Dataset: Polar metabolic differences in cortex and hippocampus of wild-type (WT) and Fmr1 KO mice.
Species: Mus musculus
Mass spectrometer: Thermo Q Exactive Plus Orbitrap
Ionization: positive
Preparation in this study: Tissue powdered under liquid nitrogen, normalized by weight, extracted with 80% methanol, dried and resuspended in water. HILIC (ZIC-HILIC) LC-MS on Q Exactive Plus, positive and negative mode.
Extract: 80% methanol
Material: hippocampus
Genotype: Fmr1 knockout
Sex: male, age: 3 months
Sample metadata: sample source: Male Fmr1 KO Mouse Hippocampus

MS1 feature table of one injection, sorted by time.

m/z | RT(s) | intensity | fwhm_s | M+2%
291.253 | 57 | 2.6e4 | 18 | -
124.112 | 58 | 3.4e4 | 66 | -
121.101 | 58 | 3.1e4 | 19 | -
285.200 | 58 | 2.4e4 | 28 | -
664.456 | 58 | 2.2e4 | 16 | -
169.122 | 58 | 2.2e4 | 18 | -
212.081 | 58 | 2.1e4 | 18 | -
119.086 | 60 | 5.0e5 | 9 | -
121.029 | 60 | 3.3e4 | 42 | -
161.132 | 60 | 2.9e4 | 50 | -
168.102 | 60 | 2.8e4 | 32 | -
173.081 | 60 | 2.1e4 | 9 | -
158.083 | 61 | 7.1e4 | 12 | -
245.165 | 61 | 4.2e4 | 29 | -
294.254 | 61 | 3.3e4 | 12 | -
201.204 | 61 | 3.3e4 | 19 | -
251.054 | 61 | 2.7e4 | 15 | -
167.107 | 61 | 2.7e4 | 22 | -
132.166 | 63 | 3.6e4 | 32 | -
186.149 | 63 | 3.0e4 | 20 | -
134.118 | 63 | 2.6e4 | 22 | -
530.529 | 64 | 5.4e4 | 6 | -
445.408 | 64 | 4.4e4 | 37 | -
86.061 | 66 | 5.0e5 | 20 | -
130.154 | 66 | 4.8e4 | 32 | -
235.205 | 66 | 3.0e4 | 51 | -
130.163 | 67 | 5.0e4 | 13 | -
212.033 | 67 | 3.4e4 | 15 | -
171.155 | 67 | 3.4e4 | 15 | -
181.122 | 67 | 3.1e4 | 12 | -
103.087 | 67 | 2.6e4 | 18 | -
254.247 | 67 | 2.6e4 | 13 | -
203.184 | 69 | 3.4e4 | 64 | -
139.112 | 69 | 2.7e4 | 31 | -
119.086 | 70 | 4.7e5 | 15 | -
263.081 | 70 | 3.7e4 | 15 | -
290.269 | 70 | 3.7e4 | 50 | -
106.087 | 70 | 2.6e4 | 9 | -
127.075 | 70 | 2.3e4 | 12 | -
86.061 | 73 | 5.7e5 | 19 | -
